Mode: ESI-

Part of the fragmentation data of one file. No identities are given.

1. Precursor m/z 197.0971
197.097[999], 182.074[792], 157.004[41], 123.964[42], 112.956[219], 106.943[42], 96.960[290], 81.887[42], 78.959[852], 76.970[53], 70.041[228], 69.910[309], 63.007[44], 61.988[260]

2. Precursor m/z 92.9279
92.928[999], 84.902[36], 84.221[35], 70.377[209], 69.984[34], 69.842[354], 58.645[32], 50.202[37]

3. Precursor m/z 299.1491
299.151[999], 239.165[12], 185.007[247], 184.015[30], 183.012[22], 171.879[12], 126.011[14], 88.954[12], 79.055[13], 71.013[14], 69.929[105], 59.013[281]

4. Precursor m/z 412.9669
369.171[58], 368.975[55], 367.159[68], 327.337[49], 318.033[58], 218.986[140], 178.172[49], 168.989[999], 152.080[52], 118.992[63], 90.981[49], 64.966[50], 61.988[51], 50.924[55]

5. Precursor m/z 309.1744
309.176[999], 122.976[17], 96.960[771], 79.957[58]

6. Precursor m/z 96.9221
78.959[999], 69.377[69], 62.964[34]

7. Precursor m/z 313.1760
295.229[50], 251.238[28], 227.021[24], 197.191[23], 186.014[32], 185.007[999], 184.016[224], 183.176[34], 183.012[134], 157.087[25], 99.081[24], 71.050[27], 59.014[680], 57.034[29]

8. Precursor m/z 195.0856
195.086[999], 180.062[38], 160.842[198], 104.929[7], 103.920[91], 70.024[19], 61.988[40]

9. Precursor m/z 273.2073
273.208[856], 255.198[162], 208.402[90], 162.711[88], 124.129[91], 97.142[390], 76.307[90], 69.488[999]

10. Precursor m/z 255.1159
255.116[999], 245.727[25], 237.187[27], 230.273[27], 219.846[212], 211.206[27], 211.170[40], 184.029[109], 171.021[36], 170.014[365], 169.006[55], 90.912[25], 73.029[27], 59.013[42]

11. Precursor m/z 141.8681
141.868[999], 70.052[8], 70.034[45], 69.945[7], 68.937[28]

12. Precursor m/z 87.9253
87.925[999], 86.039[7], 83.988[6], 78.958[6], 77.952[6], 74.029[7], 72.092[7], 70.104[37], 69.918[109], 58.987[7]
